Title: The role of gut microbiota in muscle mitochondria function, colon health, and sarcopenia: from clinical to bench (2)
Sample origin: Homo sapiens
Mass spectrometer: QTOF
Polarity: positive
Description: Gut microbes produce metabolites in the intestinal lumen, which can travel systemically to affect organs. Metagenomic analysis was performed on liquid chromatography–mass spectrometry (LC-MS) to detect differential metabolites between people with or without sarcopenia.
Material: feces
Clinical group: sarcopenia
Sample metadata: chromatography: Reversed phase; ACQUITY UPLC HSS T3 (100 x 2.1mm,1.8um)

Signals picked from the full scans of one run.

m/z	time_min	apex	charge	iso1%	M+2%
212.023	1.71	7.7e2	-	-	-
231.017	1.71	7.5e2	-	-	-
177.013	1.71	6.3e2	-	-	-
196.046	1.71	6.0e2	-	-	-
190.143	1.71	4.7e2	-	-	-
157.134	1.71	3.6e2	-	-	-
270.134	1.71	3.4e2	-	-	-
74.061	1.71	3.0e2	-	-	-
296.113	1.71	3.0e2	-	-	-
268.966	1.71	3.0e2	-	-	-
325.176	1.71	2.8e2	-	-	-
242.144	1.71	2.7e2	-	-	-
171.981	1.72	1.1e3	-	-	-
303.038	1.72	9.0e2	-	-	-
70.958	1.72	8.3e2	-	-	-
216.102	1.72	7.2e2	-	-	-
87.044	1.72	6.9e2	-	-	-
143.118	1.72	6.3e2	-	-	-
371.144	1.72	6.2e2	-	-	-
250.109	1.72	5.0e2	-	-	-
420.173	1.72	4.7e2	-	-	-
272.110	1.72	4.3e2	-	-	-
281.112	1.72	4.0e2	-	-	-
227.995	1.72	3.9e2	-	-	-
94.065	1.72	3.4e2	-	-	-
113.963	1.73	7.3e2	-	-	-
295.129	1.73	6.4e2	-	-	-
296.151	1.73	5.7e2	-	-	-
237.087	1.73	5.5e2	-	-	-
178.086	1.73	5.2e2	-	-	-
229.038	1.73	5.2e2	-	-	-
284.150	1.73	5.2e2	-	-	-
248.128	1.73	5.0e2	-	-	-
318.003	1.73	4.1e2	-	-	-
325.141	1.73	3.6e2	-	-	-
329.181	1.73	3.4e2	-	-	-
235.109	1.73	3.3e2	-	-	-
82.015	1.73	2.8e2	-	-	-
297.151	1.74	6.6e2	-	-	-
359.192	1.74	6.0e2	-	-	-
457.130	1.74	5.3e2	-	-	-
216.159	1.74	4.9e2	-	-	-
452.175	1.74	4.9e2	-	-	-
200.091	1.74	4.4e2	-	-	-
271.129	1.74	4.4e2	-	-	-
208.134	1.74	3.1e2	-	-	-
83.050	1.74	3.1e2	-	-	-
203.059	1.74	1.6e3	1	22	-
295.165	1.74	9.9e2	-	-	-
240.158	1.74	6.4e2	-	-	-
56.966	1.74	5.2e2	-	-	-
165.057	1.74	5.1e2	-	-	-
191.082	1.74	4.8e2	-	-	-
170.002	1.74	4.7e2	-	-	-
213.124	1.74	3.7e2	-	-	-
355.150	1.74	3.1e2	-	-	-
217.037	1.74	2.8e2	-	-	-
187.040	1.75	6.7e2	-	-	-
306.154	1.75	5.3e2	-	-	-
119.053	1.75	5.0e2	-	-	-
96.044	1.75	4.9e2	-	-	-
248.150	1.75	4.8e2	-	-	-
261.095	1.75	4.6e2	-	-	-
318.165	1.75	4.6e2	-	-	-
210.075	1.75	4.2e2	-	-	-
81.070	1.75	4.1e2	-	-	-
341.172	1.75	3.6e2	-	-	-
217.101	1.75	3.3e2	-	-	-
185.080	1.75	3.1e2	-	-	-
214.108	1.76	6.5e2	-	-	-
238.143	1.76	5.8e2	-	-	-
101.060	1.76	5.1e2	-	-	-
329.206	1.76	3.7e2	-	-	-
200.022	1.76	3.6e2	-	-	-
361.203	1.76	3.3e2	-	-	-
266.156	1.76	3.3e2	-	-	-
298.130	1.77	3.8e2	-	-	-
80.050	1.77	3.2e2	-	-	-
341.134	1.77	3.1e2	-	-	-
320.169	1.77	2.3e2	-	-	-
88.076	1.78	1.0e3	-	-	-
178.072	1.78	8.7e2	-	-	-
308.170	1.78	4.5e2	-	-	-
337.140	1.78	4.3e2	-	-	-
186.042	1.78	3.6e2	-	-	-
262.115	1.78	3.5e2	-	-	-
485.219	1.79	1.3e3	-	-	-
119.035	1.79	1.2e3	-	-	-
243.134	1.79	1.2e3	-	-	-
265.155	1.79	1.0e3	-	-	-
156.139	1.79	7.2e2	-	-	-
366.155	1.79	7.0e2	-	-	-
244.202	1.79	6.3e2	-	-	-
288.123	1.79	5.8e2	-	-	-
182.117	1.79	3.7e2	-	-	-
285.181	1.79	3.3e2	-	-	-
228.134	1.79	1.3e3	-	-	-
283.131	1.79	3.7e2	-	-	-
152.057	1.79	3.4e2	-	-	-
105.045	1.80	6.9e2	-	-	-
232.154	1.80	6.8e2	-	-	-
275.196	1.80	5.1e2	-	-	-
94.041	1.80	4.6e2	-	-	-
119.073	1.80	3.1e2	-	-	-
91.055	1.81	1.6e3	-	-	-
204.033	1.81	1.2e3	-	-	-
93.070	1.81	1.2e3	-	-	-
324.145	1.81	1.1e3	1	35	-
339.039	1.81	9.3e2	-	-	-
175.008	1.81	9.0e2	-	-	-
267.029	1.81	7.7e2	-	-	-
369.112	1.81	6.8e2	-	-	-
248.078	1.81	6.7e2	-	-	-
210.050	1.81	6.5e2	-	-	-
280.026	1.81	5.2e2	-	-	-
289.126	1.81	2.9e2	-	-	-
361.021	1.81	2.5e2	-	-	-
188.069	1.82	5.1e2	-	-	-
164.071	1.82	4.5e2	-	-	-
302.003	1.82	3.5e2	-	-	-
263.139	1.82	3.3e2	-	-	-
286.036	1.82	3.2e2	-	-	-
780.296	1.82	3.1e2	-	-	-
226.108	1.83	9.0e2	-	-	-
355.195	1.83	4.0e2	-	-	-
390.653	1.83	3.3e2	-	-	-
257.159	1.84	5.8e2	-	-	-
69.994	1.84	5.5e2	-	-	-
332.180	1.84	4.2e2	-	-	-
211.107	1.84	4.1e2	-	-	-
186.148	1.84	2.8e2	-	-	-
279.140	1.84	1.0e3	-	-	-
280.119	1.84	5.8e2	-	-	-
185.081	1.84	4.5e2	-	-	-
113.060	1.84	4.0e2	-	-	-
281.113	1.84	3.4e2	-	-	-
203.089	1.84	3.4e2	-	-	-
148.076	1.84	2.6e2	-	-	-
143.070	1.85	1.4e3	-	-	-
209.094	1.85	1.1e3	-	-	-
160.076	1.85	8.0e2	-	-	-
85.029	1.85	7.4e2	-	-	-
254.102	1.85	7.1e2	-	-	-
272.185	1.85	7.0e2	-	-	-
265.051	1.85	5.9e2	-	-	-
148.112	1.85	4.3e2	-	-	-
97.029	1.85	4.0e2	-	-	-
313.176	1.85	3.4e2	-	-	-
269.149	1.85	3.0e2	-	-	-
168.064	1.85	2.9e2	-	-	-
249.084	1.86	1.3e3	-	-	-
266.125	1.86	1.2e3	-	-	-
213.098	1.86	8.9e2	-	-	-
197.128	1.86	5.3e2	-	-	-
191.118	1.86	4.8e2	-	-	-
188.128	1.86	4.4e2	-	-	-
320.179	1.86	3.9e2	-	-	-
206.118	1.86	3.7e2	-	-	-
141.006	1.86	3.2e2	-	-	-
369.168	1.86	3.0e2	-	-	-
155.070	1.86	2.9e2	-	-	-
160.112	1.86	2.9e2	-	-	-
321.146	1.87	6.9e2	-	-	-
316.222	1.87	6.3e2	-	-	-
150.077	1.87	5.0e2	-	-	-
268.118	1.87	4.8e2	-	-	-
170.129	1.87	4.5e2	-	-	-
306.134	1.87	4.5e2	-	-	-
185.103	1.87	4.4e2	-	-	-
340.035	1.87	4.0e2	-	-	-
170.080	1.87	4.0e2	-	-	-
117.055	1.87	3.9e2	-	-	-
242.104	1.87	3.7e2	-	-	-
239.053	1.87	3.5e2	-	-	-
293.113	1.87	3.5e2	-	-	-
181.097	1.87	3.2e2	-	-	-
134.097	1.87	3.2e2	-	-	-
78.023	1.87	2.8e2	-	-	-
178.086	1.87	2.5e2	-	-	-
205.137	1.88	1.3e3	-	-	-
263.097	1.88	1.1e3	-	-	-
190.123	1.88	1.0e3	-	-	-
171.966	1.88	7.8e2	-	-	-
559.256	1.88	7.2e2	-	-	-
269.113	1.88	4.9e2	-	-	-
139.075	1.88	4.8e2	-	-	-
265.080	1.88	4.4e2	-	-	-
138.092	1.88	3.4e2	-	-	-
393.173	1.89	1.6e3	-	-	-
203.139	1.89	1.6e3	-	-	-
125.024	1.89	1.0e3	-	-	-
278.160	1.89	8.2e2	-	-	-
304.186	1.89	6.1e2	-	-	-
162.054	1.89	4.3e2	-	-	-
322.132	1.89	3.9e2	-	-	-
136.923	1.89	3.7e2	-	-	-
203.058	1.89	3.6e2	-	-	-
221.093	1.89	3.5e2	-	-	-
81.070	1.89	2.9e2	-	-	-
285.095	1.89	2.9e2	-	-	-
